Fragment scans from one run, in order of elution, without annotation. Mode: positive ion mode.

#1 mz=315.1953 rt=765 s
57.0250|39
81.0470|36
91.1011|97
91.9950|44
97.0240|54
121.1330|49
139.0350|72
149.0320|100
150.0350|36
185.1230|38
187.0260|85
203.2160|94
226.1290|36
227.0580|34

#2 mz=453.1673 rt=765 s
86.0310|25
119.1360|30
123.1280|87
142.0750|30
156.0370|34
157.0340|22
164.9401|19
168.0670|100
231.1750|37
239.0601|24
354.2810|27
355.2970|72
409.2300|21
437.2430|62

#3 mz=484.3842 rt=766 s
80.9761|54
88.9061|72
100.0460|46
102.1070|75
123.0090|81
133.0710|63
184.1420|69
202.0880|99
216.1530|49
284.8641|91
285.2231|57
327.0910|44
335.2360|62
413.0520|100

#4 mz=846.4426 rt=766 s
90.8610|46
167.0341|55
221.1700|53
225.0450|47
238.7380|56
249.7860|35
295.1750|60
299.1421|100
355.2890|41
368.9581|44
373.3000|42
415.2511|92
437.1781|82
709.5730|42

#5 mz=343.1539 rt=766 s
72.9071|19
91.0230|28
95.0530|11
105.0650|57
111.0420|9
115.0801|11
123.1030|19
162.9790|80
202.0120|14
220.0920|14
231.2361|11
240.2510|100
325.1870|26
326.7850|10

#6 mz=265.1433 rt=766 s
56.9911|80
68.9660|72
107.0730|100
109.1441|82
123.1411|58
133.1050|75
135.0940|62
149.0291|58
163.0420|63
205.0780|50
209.1721|47
219.1300|70
229.1600|53
246.8670|58

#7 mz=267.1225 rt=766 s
57.0280|100
69.0420|41
85.0040|37
95.0100|63
97.0751|40
99.0380|51
109.0520|44
121.0570|47
123.0140|48
133.1290|71
137.0250|40
179.0371|39
225.1940|60
249.2200|64

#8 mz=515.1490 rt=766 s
100.0910|100
101.0540|30
119.0780|75
120.0010|14
121.0840|31
123.0551|11
133.1511|8
225.0220|14
317.2200|7
416.4241|8
421.0011|17
421.3180|20
469.2031|7
497.3210|10

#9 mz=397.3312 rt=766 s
71.0571|44
85.0150|52
89.0280|80
101.0751|46
115.0710|34
133.0791|100
136.1340|24
239.2090|29
302.0640|26
317.0630|20
317.9801|19
377.9590|21
378.3101|21
379.2081|18

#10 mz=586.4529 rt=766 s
86.9731|8
89.0691|19
133.1110|24
177.1661|7
184.1630|5
285.2400|5
371.3020|8
397.3660|14
422.0600|6
425.4481|5
451.2070|11
452.2120|100
528.0890|5
569.3150|5

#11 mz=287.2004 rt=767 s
69.0371|70
85.1010|31
99.1000|100
109.1181|35
111.0700|59
170.9951|28
175.0421|42
185.0190|25
213.0300|81
229.1810|31
241.1520|26
245.1721|27
268.9420|43
269.3271|52

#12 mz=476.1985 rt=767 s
102.0240|46
123.0630|52
202.1071|100
224.1010|32
227.0260|39
239.0341|34
284.0360|31
285.2061|31
298.1600|42
301.0580|30
302.1410|31
384.8430|41
412.6870|46
461.0851|30

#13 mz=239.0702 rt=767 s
56.9810|22
69.0300|15
72.9240|24
81.1050|11
89.0561|13
90.9840|44
95.0890|23
105.0471|23
109.1220|13
119.0650|11
123.0130|17
133.0651|13
183.0000|12
221.1580|100

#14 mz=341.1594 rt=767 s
54.9081|12
73.0370|100
91.0151|97
95.0360|6
99.0270|75
121.1431|7
123.1370|8
135.0170|7
177.0870|13
239.1460|6
281.1320|8
285.3280|7
323.3000|12
325.0230|38

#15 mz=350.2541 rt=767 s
71.0620|8
73.9640|10
99.1020|15
115.0221|11
122.9501|18
133.0850|31
135.0850|22
143.0780|41
149.0490|9
159.0460|9
171.1040|100
202.1010|24
216.1311|10
332.3241|10

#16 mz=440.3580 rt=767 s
56.9070|13
70.9980|17
85.0041|12
85.9880|16
89.0261|45
104.0561|50
119.0860|100
120.0070|23
123.0960|13
132.9091|40
135.0350|14
184.0220|97
422.1860|11
423.0630|14

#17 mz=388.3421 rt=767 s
71.0401|10
82.9631|9
85.0140|13
101.0921|9
111.1330|22
129.0290|39
146.9561|17
174.9550|20
175.9881|10
202.1611|9
226.9710|9
284.8110|10
331.0730|28
332.0941|100

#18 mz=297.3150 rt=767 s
56.9230|9
69.0120|8
73.0390|13
81.0390|10
91.0670|13
95.0340|5
109.0700|7
133.0560|100
225.0380|15
226.0880|7
227.0670|50
229.0670|5
279.1870|11
282.9651|7

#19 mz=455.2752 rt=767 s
86.1091|5
119.1001|6
123.0191|11
132.9800|5
143.0540|4
148.9071|4
157.0100|4
168.0240|5
231.0000|4
355.2050|15
395.1610|4
395.4710|5
437.2070|9
455.2690|100

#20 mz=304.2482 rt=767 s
54.9351|12
56.9510|8
57.9770|36
68.9681|33
80.9760|7
91.1200|100
99.0290|19
111.1460|83
199.1221|7
212.1970|95
215.0860|13
256.2101|11
285.9940|12
287.1251|9

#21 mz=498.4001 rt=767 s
81.0570|23
84.0750|25
89.0341|67
102.1141|51
123.1080|63
133.0470|69
184.0720|33
202.0980|48
216.1220|27
239.0280|22
283.1380|100
378.4341|27
445.4601|26
452.2240|32

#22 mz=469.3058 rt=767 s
58.9730|23
87.0341|32
123.1080|42
132.9861|50
142.0520|81
156.0850|100
184.0981|25
270.2240|21
370.0570|50
370.4350|27
399.3421|22
413.9480|18
417.1841|40
452.3710|21

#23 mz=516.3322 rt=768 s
85.0841|9
100.0371|4
102.0620|100
119.1261|34
135.0230|6
415.2690|4

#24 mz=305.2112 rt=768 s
69.0271|15
81.0600|12
90.9211|15
95.0890|21
111.0390|24
120.9960|15
123.1030|23
135.0700|19
164.1270|100
164.9991|14
245.1310|17
259.1490|14
269.2120|20
287.2140|39

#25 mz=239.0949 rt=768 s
44.9311|21
57.0140|42
72.9510|36
81.0290|21
86.0290|20
91.0140|46
91.9530|20
110.9811|20
123.0430|25
153.1011|21
158.1230|39
183.0740|30
193.9421|23
222.0520|100

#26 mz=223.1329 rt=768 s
57.0020|6
72.9861|12
91.0040|31
91.9890|6
92.9921|17
95.0810|7
105.0680|8
107.0661|5
121.0880|6
123.1250|5
144.9870|5
149.0060|100
167.0510|6
177.0440|6

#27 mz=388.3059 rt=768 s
56.9660|7
71.0100|7
84.9960|16
101.0790|10
111.0461|14
129.0540|25
147.0230|18
174.9431|23
175.9870|11
202.1250|9
227.1171|10
228.0390|10
331.1120|25
332.1440|100

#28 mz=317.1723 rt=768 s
95.0450|41
109.1151|66
123.1380|46
133.0520|43
147.1290|40
174.9920|57
177.0190|38
216.1320|60
217.1080|100
229.0500|35
241.2031|34
261.1451|36
271.1720|80
299.1800|57

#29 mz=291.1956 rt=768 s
56.9841|13
81.0130|6
83.0130|5
95.1220|8
105.0520|13
109.0760|6
111.1511|5
120.9930|100
123.1010|9
164.9821|10
175.0621|6
197.0381|54
245.0551|8
273.2300|11

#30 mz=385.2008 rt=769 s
73.0280|7
91.0991|8
99.0861|5
119.0820|100
148.9920|8
167.0291|6
221.1001|16
225.0500|42
227.0520|7
239.0500|20
295.0601|5
299.0481|11
385.2050|5

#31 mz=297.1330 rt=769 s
54.9090|14
56.9631|9
68.9751|11
73.0851|16
81.0271|12
91.0490|14
133.0361|100
225.0660|27
226.0700|11
227.0720|70
229.0371|10
279.1241|12
281.0020|9
282.9300|11

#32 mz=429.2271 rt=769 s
73.0321|10
91.0510|8
99.0141|18
119.0581|71
133.1411|100
148.9920|9
167.0620|5
203.1131|10
204.0591|7
205.0070|6
208.9790|5
340.9490|8
359.0200|38
411.2180|6

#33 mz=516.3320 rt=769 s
102.1180|100
119.0721|32
120.0540|14
123.0931|12
135.1340|7
184.1471|6
202.0330|16
216.0651|7
221.1570|7
224.9760|23
239.0210|16
285.2170|9
378.9900|8
499.1110|9

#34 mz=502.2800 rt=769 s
70.0470|2
71.0250|3
87.9990|100
119.0870|28
123.0840|3
133.1130|2
135.1571|7
148.9081|2
415.2300|6
467.1050|2

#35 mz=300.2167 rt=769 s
56.9670|36
57.9180|22
68.9670|19
81.0460|16
83.1161|25
85.1090|17
86.0760|100
102.0070|35
142.9280|14
159.0190|21
193.0991|17
201.9811|17
216.1040|35
282.1600|63

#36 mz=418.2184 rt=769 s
85.0320|6
90.9910|4
119.0360|100
120.1001|96
121.1171|23
122.0930|4
123.0790|4
133.0791|9
135.0590|9
136.0611|4
137.0741|3
142.0450|21
191.0030|9
385.3781|4

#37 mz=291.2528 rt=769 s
56.9050|16
81.0430|7
94.9570|8
105.0090|10
121.0250|100
123.0831|12
135.1370|7
165.0360|8
175.0220|7
178.9870|6
197.0571|36
213.1320|6
231.1990|8
273.1600|12

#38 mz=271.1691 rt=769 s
57.0120|64
69.0160|58
71.0381|36
81.0240|53
83.0120|59
88.0020|43
95.0810|66
109.1500|68
129.9961|34
142.0551|85
147.1720|42
159.0771|34
225.1751|39
228.9440|100

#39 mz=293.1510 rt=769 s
56.9890|6
73.0601|11
81.0380|3
85.0060|3
91.0741|33
95.0641|3
123.0701|3
133.0780|11
137.1010|3
193.0961|3
221.1510|5
225.0150|100
227.0090|16
277.2430|4

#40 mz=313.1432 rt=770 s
54.9400|74
56.9500|34
71.0430|35
81.1080|52
91.0321|100
92.0041|66
97.0400|43
121.0870|64
139.0210|93
149.0110|67
187.0341|95
203.1200|86
226.1730|51
227.1050|37

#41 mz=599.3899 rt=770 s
81.0821|32
102.0721|59
123.0930|65
133.0980|56
168.2120|39
184.1040|97
185.0730|34
202.0400|37
216.0921|92
298.2450|100
357.1221|26
362.9180|24
459.1141|29
499.4030|60

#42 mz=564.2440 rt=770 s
91.1030|5
105.0791|5
106.0611|9
118.0231|17
119.0740|100
133.1300|21
133.9901|18
135.0460|8
201.0791|8
266.0321|5
268.0370|12
293.1091|12
294.1261|12
430.2550|5

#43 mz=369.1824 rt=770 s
57.0641|3
73.0801|7
83.0670|5
148.9720|99
167.0081|95
169.0900|2
225.0670|8
257.0150|2
281.0651|23
283.0320|7
298.9300|100
299.3531|15
313.1460|9
327.1281|32

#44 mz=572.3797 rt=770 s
71.0630|6
84.9840|11
89.0380|27
109.1440|12
119.1160|8
125.1170|5
133.0401|25
155.0361|8
173.1220|5
177.0110|6
269.1230|5
371.2480|5
372.2411|6
383.2580|100

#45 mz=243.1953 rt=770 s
54.9081|64
56.9941|56
71.0750|26
85.0071|27
95.0340|42
102.0441|100
113.0301|65
123.1290|69
143.0481|49
145.0860|34
183.1490|28
193.1960|25
197.0701|26
202.1500|45

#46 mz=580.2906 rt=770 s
119.0790|100
120.0990|9
123.1071|9
129.0490|13
133.0180|34
149.0950|22
279.1760|18
291.0280|8
295.0910|9
356.1670|9
392.1770|14
429.4550|13
545.2800|12
562.3910|13

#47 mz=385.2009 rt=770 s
73.0430|19
91.0291|19
119.1230|100
120.0861|55
149.0370|23
166.9780|15
221.1320|20
222.1111|37
225.0060|78
226.0661|81
239.0410|33
240.0580|48
296.0870|16
300.1270|24

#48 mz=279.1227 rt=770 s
56.9860|12
87.0650|3
95.1090|3
109.0650|2
133.0721|3
148.9680|100
261.1300|2

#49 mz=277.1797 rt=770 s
57.0031|41
58.0760|24
59.9170|43
66.9471|14
133.0481|12
136.8420|16
166.0410|33
176.1260|20
193.9841|14
204.0650|18
220.9160|16
222.1691|100
236.1900|49
260.1271|17

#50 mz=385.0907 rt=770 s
73.0201|15
91.0611|15
99.0620|6
102.0801|6
119.0920|100
148.9211|17
167.0300|14
202.0390|6
221.1240|35
225.0741|98
227.0650|13
238.9980|46
295.1160|14
299.0410|25

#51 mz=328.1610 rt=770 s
56.9880|11
73.0970|7
81.0970|6
90.9911|5
98.9650|10
123.0751|6
149.0970|5
154.0680|5
221.0320|74
225.0050|30
233.1810|7
234.1891|5
239.0251|100
251.1011|6

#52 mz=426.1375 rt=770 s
58.9720|16
100.9850|27
119.0780|10
123.0410|13
133.0690|12
143.0531|19
202.0531|18
228.9550|100
230.9130|14
271.0521|29
284.8380|13
349.1610|33
390.2680|21
408.2100|19

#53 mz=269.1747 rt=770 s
54.9090|39
57.0530|20
69.0321|24
71.1000|10
81.0640|16
83.0620|16
94.9901|11
97.0780|10
99.0591|100
109.1490|23
121.1220|9
123.1431|18
149.0640|9
209.1290|10

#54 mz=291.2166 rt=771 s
57.0000|13
85.0781|6
95.0701|7
104.9120|12
107.1061|6
109.0530|8
120.9910|100
123.0930|9
164.1321|8
165.0120|11
175.1660|6
197.0630|46
235.0910|6
273.1860|11

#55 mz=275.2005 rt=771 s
82.9470|4
84.9840|4
95.0820|9
105.0250|100
121.0160|5
133.0140|4
135.1580|4
146.9780|4
175.0170|16
187.0440|4
196.9971|61
219.1220|3
233.1100|4
257.0311|9

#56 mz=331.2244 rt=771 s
55.0010|6
56.9841|17
71.0370|18
83.0790|27
91.0120|5
99.0030|46
101.0040|14
108.0490|20
148.9131|6
175.0231|100
227.1370|10
231.0690|16
271.0240|9
275.0400|25

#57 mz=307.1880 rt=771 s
56.9970|17
58.9841|82
83.1090|16
95.0540|19
109.1210|25
121.0301|100
123.0790|24
134.0090|21
163.0150|26
164.9431|16
213.0530|43
233.1521|25
247.1900|17
289.1900|28

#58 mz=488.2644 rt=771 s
74.0550|33
81.0911|7
102.0580|10
119.0451|100
120.0370|52
120.9681|8
123.1440|9
129.0590|7
135.1370|22
136.0751|13
401.0110|9
418.7600|10
453.1711|11
471.1411|8

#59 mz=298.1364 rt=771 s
56.9011|27
69.0530|21
72.9901|41
90.9840|25
92.9430|18
98.9940|21
123.0510|19
133.0300|68
134.0331|63
226.0221|23
227.1360|58
228.0810|100
280.2520|35
282.0291|33

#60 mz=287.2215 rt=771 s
54.8910|43
57.0150|48
69.0181|80
99.0520|96
111.1511|89
121.0910|39
123.0800|40
159.0150|39
160.9951|52
175.1091|40
202.0580|50
213.0941|61
227.0540|100
269.1970|66

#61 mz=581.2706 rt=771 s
106.0181|9
118.1400|8
119.1121|100
121.0501|5
129.0480|12
133.0470|21
134.0550|16
135.0600|28
147.0381|10
148.9320|5
150.0620|7
268.1120|20
283.9720|5
430.1850|15

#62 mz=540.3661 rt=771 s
101.1160|6
104.1320|83
155.0800|10
184.0950|83
197.2311|7
207.0800|15
261.0820|18
301.0490|4
305.1890|4
339.3831|4
361.1561|8
522.3250|20
522.9830|5
540.3620|100

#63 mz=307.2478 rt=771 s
57.0481|26
58.9020|88
68.9731|19
109.0310|19
111.0950|15
121.0360|100
133.0901|17
135.0590|15
149.1460|20
163.0481|20
213.1131|43
233.2090|21
243.2551|18
289.1530|49

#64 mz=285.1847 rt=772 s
56.9570|40
81.1070|34
84.1030|33
94.9790|35
99.0350|100
105.0230|31
142.0220|56
143.0981|53
144.1261|63
144.9850|31
159.8730|58
267.1081|38
268.9301|85
270.9430|34

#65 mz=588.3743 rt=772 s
89.0581|40
109.0501|31
119.0660|100
133.1620|81
173.1460|44
227.0210|57
377.1010|30
381.1291|51
383.2680|40
383.6581|29
398.9620|44
399.3720|89
459.3291|39
553.4650|47

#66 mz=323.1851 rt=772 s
56.9670|57
95.0980|33
98.9390|100
109.1350|25
111.0370|27
123.0100|67
133.0810|26
144.9800|25
179.0730|29
207.1080|33
263.1240|31
277.1100|46
287.2560|25
305.0340|65

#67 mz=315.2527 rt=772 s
54.9220|5
56.9001|6
81.0530|9
85.0891|10
91.0270|5
92.0510|5
102.0080|30
123.1580|19
159.0040|14
176.0701|30
184.1570|7
203.1871|5
216.1481|100
260.0901|9

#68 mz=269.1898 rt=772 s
54.9740|29
56.9741|12
69.0520|22
81.0340|14
83.1021|12
95.0430|13
97.0920|9
99.0421|100
111.1351|8
121.1221|8
123.0971|19
135.1720|8
137.0971|7
209.1700|12

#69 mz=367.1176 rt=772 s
58.8911|20
80.9310|11
85.0500|24
97.0880|11
133.0970|15
145.1380|12
197.0021|14
202.9650|34
225.9521|51
244.0220|100
284.9771|18
307.3790|13
331.2790|14
349.1660|14

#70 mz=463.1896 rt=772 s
72.9450|15
91.0610|18
133.0580|10
148.9830|16
167.0201|10
341.9340|16
351.0910|10
358.9100|34
359.3200|8
359.9760|100
407.1220|25
430.1270|40
445.2080|9
446.1770|11

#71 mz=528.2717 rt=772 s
58.9080|9
71.0760|14
85.1060|12
88.9950|37
100.1390|15
114.0700|40
119.0780|24
133.0550|49
177.1391|24
221.1491|9
331.1250|100
387.2180|80
487.8170|9
528.2650|77

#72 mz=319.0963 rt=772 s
57.0780|9
98.9390|100
105.0050|17
113.0150|10
121.0100|34
136.9560|10
145.1130|20
146.9741|15
148.8880|58
165.0920|13
196.9851|16
240.9270|27
259.1190|11
301.0910|26

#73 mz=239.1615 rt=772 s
57.0210|31
68.9641|18
73.0361|38
91.0650|47
95.0630|15
104.9940|27
109.0930|16
119.0770|21
123.0760|26
132.9940|14
137.0901|14
165.0690|20
193.0390|15
221.0981|100

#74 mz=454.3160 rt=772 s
89.0631|8
101.0290|5
132.9500|10
138.0860|7
142.0690|67
156.1360|62
195.0790|12
210.1530|6
239.0441|11
281.0550|15
314.1010|13
354.2390|100
436.1770|6
436.4940|5

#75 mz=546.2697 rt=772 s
115.0070|8
116.1020|3
119.0620|100
120.0810|38
123.0591|4
129.0200|3
130.1700|4
133.0220|14
151.0930|3
293.2440|3
501.2251|2
501.8600|3
529.2980|2
530.1750|6

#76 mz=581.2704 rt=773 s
106.0051|13
107.0021|12
118.0600|25
119.1070|100
120.1050|62
133.0110|28
133.9640|17
135.0291|33
135.9600|21
141.9740|11
149.0390|14
268.2151|13
284.1001|16
431.2531|19

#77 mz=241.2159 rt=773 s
54.9470|63
56.9821|92
68.9701|100
83.0181|82
85.0270|44
93.0700|54
95.1001|67
97.0721|51
121.1030|81
123.1111|59
135.0880|44
171.0290|47
185.1640|93
223.1791|56

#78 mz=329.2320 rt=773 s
67.0410|9
85.0241|7
95.0550|15
97.0960|9
99.0270|100
101.0310|7
111.0340|12
129.0790|13
163.0150|9
175.0390|8
222.0160|13
239.8810|14
269.0710|8
311.3510|10

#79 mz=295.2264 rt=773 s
56.9290|6
72.9800|25
74.0061|8
86.9840|8
91.0630|29
92.0691|9
133.0130|5
134.0501|8
225.0750|51
226.0060|100
226.9810|13
227.8540|9
228.1860|7
278.2081|7

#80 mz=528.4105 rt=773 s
85.0711|21
87.0041|10
88.9530|69
102.0470|17
114.0770|36
117.0430|9
133.0760|48
142.0230|11
177.0740|16
327.2500|13
331.0240|100
371.0500|12
387.2610|61
511.4741|14

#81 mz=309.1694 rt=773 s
56.9241|33
58.9670|100
85.0311|53
109.1190|18
115.0410|67
122.9800|63
161.0100|14
165.0040|21
175.0170|28
193.1110|21
203.1480|18
221.0921|71
249.1061|15
253.1541|22

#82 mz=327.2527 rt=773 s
56.9490|6
95.0760|14
98.9201|100
109.1170|9
123.0210|7
152.9640|35
171.0441|9
174.8390|10
175.1560|7
228.1930|7
229.1031|9
233.0170|47
251.0750|26
267.1670|8

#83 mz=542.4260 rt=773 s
89.0220|100
100.9370|22
104.1301|27
133.0130|61
158.9370|19
177.0510|33
184.1480|46
195.1770|31
202.0620|19
216.1110|58
283.1781|21
298.1830|18
327.1140|93
328.2530|20

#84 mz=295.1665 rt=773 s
56.9991|10
73.0181|21
91.0120|23
95.1180|4
97.0861|3
123.0290|3
133.1040|9
137.0520|3
193.2030|3
221.1530|5
222.1330|3
224.9960|100
227.0320|15
277.1860|4

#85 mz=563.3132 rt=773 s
119.1010|24
132.8590|4
135.0340|5
149.0251|5
166.9730|3
201.0750|3
293.1541|100
328.0170|6
345.2401|3
450.1601|3
474.8260|4
485.1550|3
503.2090|3
521.1551|4

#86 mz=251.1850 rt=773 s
57.0000|56
59.9621|32
95.0550|19
99.0160|22
101.0800|17
149.9761|27
152.0150|15
163.0560|19
192.0711|22
193.0651|15
195.9830|58
224.1120|30
234.1880|26
235.1741|100

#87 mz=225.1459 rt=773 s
54.9030|100
57.0010|10
68.9660|6
79.1060|11
81.0151|35
95.1161|10
97.0161|5
105.0520|53
109.0950|7
123.1200|6
146.9861|11
197.1020|6
207.0600|4
209.0090|7

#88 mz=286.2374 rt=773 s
69.0320|15
71.0430|10
83.0420|11
85.0380|17
86.1110|9
97.0481|13
109.0270|17
121.1541|12
135.0240|18
155.0681|11
200.9600|100
251.2640|16
268.3030|48
269.8531|11

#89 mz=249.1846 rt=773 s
56.9760|77
57.9450|39
58.9770|40
79.0810|26
81.0161|100
99.0320|31
100.9951|61
105.0260|34
119.0880|29
133.0460|29
194.0350|68
203.9841|38
222.1950|30
231.9270|32

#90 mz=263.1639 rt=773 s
55.0120|42
56.9620|82
71.0620|42
81.0750|56
95.1110|79
122.9981|48
133.0410|100
135.0790|49
163.0591|35
165.0380|58
203.1330|46
207.1840|35
220.9550|52
245.1600|60

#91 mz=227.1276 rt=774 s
54.9481|100
56.9151|7
69.0571|6
72.9570|21
81.0041|4
83.0461|45
85.0370|3
93.1070|3
95.0280|9
107.0520|3
109.0410|5
121.0800|5
123.0910|5
209.1030|7

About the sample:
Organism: Homo sapiens
Mass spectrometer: Orbitrap Eclipse
Preparation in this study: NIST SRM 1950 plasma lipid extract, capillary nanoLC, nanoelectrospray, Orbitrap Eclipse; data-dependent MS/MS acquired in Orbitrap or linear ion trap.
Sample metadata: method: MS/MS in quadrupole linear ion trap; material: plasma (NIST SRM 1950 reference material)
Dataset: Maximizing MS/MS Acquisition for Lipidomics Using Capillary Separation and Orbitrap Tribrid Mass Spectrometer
